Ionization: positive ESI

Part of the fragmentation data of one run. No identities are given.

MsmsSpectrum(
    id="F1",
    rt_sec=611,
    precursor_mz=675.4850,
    peaks={289.1444: 10, 517.0128: 10, 545.6093: 10, 672.1093: 12, 672.4624: 58, 672.5237: 11, 672.9078: 11, 672.9574: 28, 673.0189: 11, 673.4560: 56, 673.5486: 11, 673.7181: 16, 673.9795: 18, 675.4897: 100}
)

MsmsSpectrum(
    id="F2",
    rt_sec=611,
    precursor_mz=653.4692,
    peaks={135.9670: 8, 207.1696: 10, 285.0128: 9, 309.2946: 11, 317.1359: 8, 349.1754: 8, 488.9991: 9, 502.0894: 9, 524.8568: 9, 650.4521: 49, 650.9440: 20, 651.0057: 8, 651.4575: 19, 653.4653: 100}
)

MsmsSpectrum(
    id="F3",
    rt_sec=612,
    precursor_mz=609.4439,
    peaks={173.0883: 10, 206.1504: 5, 217.0776: 6, 242.8951: 6, 310.3066: 6, 360.2628: 6, 397.2162: 5, 525.9866: 6, 544.3214: 8, 545.0350: 7, 606.4092: 10, 606.4459: 8, 607.9434: 6, 609.4410: 100}
)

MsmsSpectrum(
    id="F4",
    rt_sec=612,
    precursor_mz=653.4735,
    peaks={207.1302: 10, 265.1408: 9, 425.2676: 9, 485.9677: 11, 505.2926: 8, 577.2169: 10, 637.1778: 11, 650.4719: 24, 650.9703: 15, 651.4498: 52, 651.6890: 8, 651.7350: 9, 651.9392: 18, 653.4709: 100}
)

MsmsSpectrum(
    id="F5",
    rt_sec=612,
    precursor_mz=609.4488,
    peaks={132.9855: 8, 203.0293: 10, 217.1029: 12, 241.1394: 14, 282.1315: 14, 345.2020: 10, 351.1613: 10, 441.1655: 13, 606.4001: 17, 606.4667: 9, 607.2565: 12, 607.3889: 20, 607.8848: 15, 609.4460: 100}
)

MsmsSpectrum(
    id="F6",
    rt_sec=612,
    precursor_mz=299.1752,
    peaks={129.9862: 41, 133.9708: 65, 188.0767: 35, 197.0811: 59, 231.1118: 48, 253.1998: 72, 283.1787: 100, 293.9891: 46, 297.1734: 37, 297.2083: 87}
)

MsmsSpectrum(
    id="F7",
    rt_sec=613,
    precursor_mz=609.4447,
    peaks={86.1075: 7, 115.9684: 12, 173.0768: 7, 243.1694: 6, 251.0921: 6, 270.7191: 8, 293.1351: 10, 294.1006: 7, 364.1809: 7, 445.0098: 8, 482.2379: 6, 485.1390: 7, 606.9312: 8, 609.4471: 100}
)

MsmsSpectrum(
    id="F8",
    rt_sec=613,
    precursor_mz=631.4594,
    peaks={129.9882: 8, 184.8863: 7, 209.9177: 7, 211.0288: 7, 257.0368: 7, 264.1848: 9, 267.0985: 8, 285.2357: 8, 291.1461: 6, 342.2384: 12, 606.3948: 7, 628.9362: 12, 629.4366: 24, 631.4574: 100}
)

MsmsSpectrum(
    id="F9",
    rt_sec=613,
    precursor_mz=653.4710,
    peaks={117.0958: 16, 169.2048: 9, 181.0869: 9, 193.0853: 10, 203.0381: 8, 257.1353: 9, 277.2404: 9, 337.1710: 10, 357.2569: 9, 650.9505: 8, 651.2084: 11, 651.3610: 10, 651.4177: 11, 653.4725: 100}
)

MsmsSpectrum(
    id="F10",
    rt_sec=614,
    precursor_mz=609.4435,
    peaks={99.0788: 3, 117.0914: 4, 145.9638: 3, 165.0571: 3, 263.0979: 3, 268.9671: 3, 554.9012: 3, 590.5516: 3, 606.4087: 5, 606.4341: 4, 606.7009: 4, 606.9510: 3, 607.4714: 6, 609.4431: 100}
)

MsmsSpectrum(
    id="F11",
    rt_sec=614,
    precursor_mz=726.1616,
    peaks={117.0818: 5, 157.1080: 6, 215.1427: 6, 305.8654: 5, 344.8923: 6, 348.2271: 6, 379.2318: 6, 631.2673: 6, 678.8928: 5, 685.4360: 16, 686.4495: 22, 723.4988: 5, 724.5605: 13, 726.1669: 100}
)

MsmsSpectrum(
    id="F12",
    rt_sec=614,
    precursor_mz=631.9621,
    peaks={101.0985: 8, 156.9883: 8, 236.9901: 9, 277.0058: 9, 307.1025: 9, 310.1460: 9, 394.8644: 11, 415.9491: 13, 571.8985: 9, 611.3763: 10, 628.4267: 16, 629.4356: 20, 630.4518: 36, 631.9543: 100}
)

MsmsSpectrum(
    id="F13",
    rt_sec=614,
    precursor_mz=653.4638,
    peaks={223.1006: 6, 249.0111: 6, 284.1145: 8, 299.9255: 8, 311.1383: 6, 415.2930: 6, 476.8658: 7, 558.4168: 6, 588.5515: 7, 650.4631: 12, 650.9303: 10, 651.3152: 12, 651.6996: 6, 653.4660: 100}
)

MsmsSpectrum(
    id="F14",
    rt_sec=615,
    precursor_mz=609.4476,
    peaks={101.0564: 3, 132.9917: 2, 148.9332: 2, 227.2361: 2, 279.0633: 3, 340.2536: 2, 357.7787: 3, 528.0530: 2, 606.4127: 6, 606.9836: 2, 607.3651: 5, 607.4500: 4, 607.9387: 2, 609.4426: 100}
)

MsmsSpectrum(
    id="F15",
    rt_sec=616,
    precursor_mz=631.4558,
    peaks={101.0938: 4, 201.1152: 5, 236.9964: 5, 294.0447: 4, 311.2856: 4, 389.2611: 4, 425.0754: 6, 524.3421: 4, 552.0120: 5, 587.1744: 6, 628.9112: 4, 629.2993: 7, 629.4051: 4, 631.4567: 100}
)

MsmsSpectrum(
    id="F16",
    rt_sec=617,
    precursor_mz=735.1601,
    peaks={285.8558: 19, 315.1966: 20, 330.2233: 19, 394.6761: 19, 407.2913: 23, 426.0016: 19, 732.0004: 32, 732.1670: 18, 732.4933: 43, 733.0207: 27, 733.1660: 21, 733.4175: 30, 733.5911: 18, 735.1586: 100}
)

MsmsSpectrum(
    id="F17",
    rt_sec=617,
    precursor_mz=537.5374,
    peaks={239.2332: 6, 281.2962: 7, 282.2792: 100, 283.2842: 44, 299.3044: 20, 315.1125: 5, 318.1380: 6, 336.7948: 8, 351.1631: 6, 444.9394: 7, 489.8088: 13, 534.3390: 7, 534.8468: 8, 537.5417: 52}
)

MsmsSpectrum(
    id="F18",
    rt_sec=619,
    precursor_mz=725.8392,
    peaks={267.1706: 5, 551.0475: 5, 562.3441: 4, 609.4463: 5, 663.4489: 4, 685.4388: 18, 686.4382: 8, 723.1345: 5, 723.5377: 5, 723.8289: 4, 724.0123: 7, 724.1415: 6, 724.2056: 10, 725.8367: 100}
)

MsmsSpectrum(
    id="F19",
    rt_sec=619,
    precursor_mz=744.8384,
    peaks={137.0558: 30, 213.0442: 20, 214.1362: 19, 409.2339: 25, 527.3796: 23, 537.3165: 20, 609.4430: 18, 624.3749: 18, 631.4279: 19, 741.5076: 18, 741.8704: 22, 743.1261: 25, 743.2510: 30, 744.8380: 100}
)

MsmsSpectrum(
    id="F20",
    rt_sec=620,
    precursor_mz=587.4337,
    peaks={115.9632: 5, 146.9834: 5, 184.2201: 5, 225.0028: 5, 281.3038: 5, 323.1512: 5, 493.9766: 5, 538.0469: 5, 550.9976: 5, 567.4009: 7, 585.0437: 5, 585.3749: 7, 585.4447: 11, 587.4295: 100}
)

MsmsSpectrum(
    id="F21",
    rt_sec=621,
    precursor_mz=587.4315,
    peaks={118.9663: 4, 208.0322: 4, 233.1571: 4, 287.0054: 3, 319.0312: 5, 388.2822: 3, 393.3011: 4, 473.2801: 4, 584.3817: 4, 584.4232: 4, 585.1514: 8, 585.2417: 4, 585.4514: 6, 587.4326: 100}
)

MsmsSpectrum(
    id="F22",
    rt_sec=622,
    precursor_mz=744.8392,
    peaks={114.0162: 15, 215.1420: 14, 267.1710: 16, 363.9179: 13, 379.7386: 18, 439.3329: 17, 650.1191: 13, 674.7994: 17, 684.9655: 16, 706.8464: 15, 725.4818: 18, 742.5109: 18, 742.8143: 14, 744.8425: 100}
)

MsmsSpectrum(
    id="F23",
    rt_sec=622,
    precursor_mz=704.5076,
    peaks={177.1210: 17, 269.9917: 11, 322.2058: 9, 325.1989: 10, 340.9685: 10, 341.1458: 14, 577.0184: 9, 612.5380: 10, 650.5219: 13, 665.4539: 10, 702.0262: 12, 702.1543: 12, 702.5078: 13, 704.5078: 100}
)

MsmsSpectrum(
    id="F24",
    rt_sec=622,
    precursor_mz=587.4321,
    peaks={85.1023: 3, 90.9781: 2, 166.9695: 3, 183.0648: 3, 299.2806: 3, 357.2421: 2, 364.7888: 2, 402.4635: 2, 405.3633: 3, 423.2008: 3, 565.0098: 3, 585.3984: 2, 585.4539: 5, 587.4310: 100}
)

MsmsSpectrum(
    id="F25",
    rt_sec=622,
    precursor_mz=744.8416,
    peaks={152.0945: 13, 191.1255: 12, 244.1698: 12, 399.2628: 12, 471.2931: 13, 583.4216: 12, 583.9235: 17, 637.4146: 12, 664.4747: 12, 700.4794: 11, 741.1639: 16, 742.4893: 14, 743.2653: 12, 744.8417: 100}
)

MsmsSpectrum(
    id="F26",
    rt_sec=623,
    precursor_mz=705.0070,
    peaks={357.3324: 8, 385.1211: 10, 424.9366: 8, 455.3803: 9, 541.0668: 9, 596.8881: 9, 646.4341: 9, 688.1985: 12, 701.4772: 16, 702.5051: 20, 702.8080: 9, 702.9535: 8, 703.3578: 16, 705.0049: 100}
)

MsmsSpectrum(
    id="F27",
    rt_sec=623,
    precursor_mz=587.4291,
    peaks={80.9474: 3, 184.2116: 2, 248.8796: 3, 265.1455: 2, 281.3022: 4, 307.2626: 3, 341.2697: 3, 480.2534: 3, 503.3672: 3, 581.5412: 3, 583.2894: 3, 584.3913: 5, 585.4434: 3, 587.4333: 100}
)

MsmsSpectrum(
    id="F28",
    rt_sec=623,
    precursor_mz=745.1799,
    peaks={173.0841: 27, 229.1473: 20, 237.0872: 23, 296.1397: 20, 300.2464: 20, 712.9949: 27, 725.8509: 25, 726.1552: 22, 742.0210: 30, 742.2774: 28, 743.0505: 23, 743.2577: 26, 743.5039: 67, 745.1760: 100}
)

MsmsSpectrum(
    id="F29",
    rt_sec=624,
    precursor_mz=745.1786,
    peaks={264.9179: 6, 303.0874: 6, 550.7207: 6, 560.9556: 6, 594.9370: 6, 721.4767: 6, 742.0481: 7, 742.1413: 8, 742.6097: 6, 743.1901: 10, 743.2603: 6, 743.3276: 6, 743.5146: 11, 745.1801: 100}
)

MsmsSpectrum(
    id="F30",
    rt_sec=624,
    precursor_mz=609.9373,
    peaks={169.1898: 71, 201.0270: 62, 266.9732: 62, 270.2151: 90, 270.7158: 79, 276.1538: 83, 313.1754: 64, 316.9363: 71, 335.7632: 64, 450.2105: 64, 533.3453: 60, 572.9965: 67, 593.7717: 100, 607.4705: 88}
)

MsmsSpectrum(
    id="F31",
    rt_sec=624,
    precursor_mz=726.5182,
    peaks={173.0175: 38, 173.0825: 37, 396.2217: 35, 409.2745: 37, 626.4275: 35, 667.0881: 44, 672.7797: 37, 685.4430: 100, 686.4368: 79, 723.4919: 38, 724.0024: 89, 724.4780: 57, 724.5129: 62, 724.7430: 38}
)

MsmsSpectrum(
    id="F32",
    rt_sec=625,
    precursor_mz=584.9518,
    peaks={81.0365: 49, 99.1176: 34, 217.1031: 100, 269.9686: 37, 282.1451: 38, 282.3040: 35, 283.2605: 46, 319.1203: 39, 336.2700: 39, 345.1031: 33, 471.3093: 37, 489.2821: 39, 537.5400: 51, 558.0165: 39}
)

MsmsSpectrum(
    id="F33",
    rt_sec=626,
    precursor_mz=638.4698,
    peaks={190.8983: 9, 190.9714: 9, 211.1013: 9, 219.0183: 9, 309.1149: 10, 335.2647: 9, 338.2318: 10, 358.0164: 8, 587.9343: 8, 635.3822: 9, 635.6197: 9, 636.1179: 10, 636.9653: 18, 638.4621: 100}
)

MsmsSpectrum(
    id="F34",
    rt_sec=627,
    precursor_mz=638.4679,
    peaks={215.1512: 10, 217.0955: 8, 261.1647: 9, 313.1990: 10, 357.8883: 8, 358.2181: 9, 517.3617: 10, 548.1855: 8, 564.4077: 8, 631.1382: 8, 635.3047: 9, 636.1459: 8, 636.9216: 10, 638.4639: 100}
)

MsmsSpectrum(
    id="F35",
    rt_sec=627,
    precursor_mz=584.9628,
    peaks={111.1107: 58, 215.1439: 71, 217.0391: 67, 255.0675: 67, 357.0079: 58, 364.0903: 87, 468.7864: 56, 473.4176: 100, 515.3613: 82, 537.1255: 58, 547.4548: 58, 561.9473: 58, 576.9380: 96, 583.0166: 78}
)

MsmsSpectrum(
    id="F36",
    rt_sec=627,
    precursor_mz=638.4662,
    peaks={117.0711: 4, 154.1599: 4, 191.1384: 4, 209.0710: 4, 215.1410: 5, 233.1136: 4, 254.1763: 6, 270.9752: 5, 283.1538: 6, 401.3644: 4, 524.3403: 6, 571.2302: 5, 636.4741: 5, 638.4628: 100}
)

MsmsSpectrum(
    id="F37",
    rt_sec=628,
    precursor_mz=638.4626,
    peaks={203.0347: 4, 231.0642: 5, 232.1339: 4, 361.8880: 8, 411.2358: 4, 468.9773: 5, 514.0735: 5, 529.9181: 4, 585.0217: 4, 615.4579: 4, 636.2963: 5, 636.5047: 7, 636.9356: 11, 638.4653: 100}
)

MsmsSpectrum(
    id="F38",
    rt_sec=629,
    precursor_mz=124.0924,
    peaks={83.0577: 41, 116.9698: 100, 122.0747: 83}
)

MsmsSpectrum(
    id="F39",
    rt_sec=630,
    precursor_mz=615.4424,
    peaks={177.0835: 7, 217.1060: 6, 244.9228: 6, 268.8034: 6, 288.9431: 6, 316.9630: 6, 323.1151: 6, 336.9677: 6, 361.2212: 7, 504.3629: 10, 596.9630: 7, 613.3082: 10, 613.4508: 7, 615.4391: 100}
)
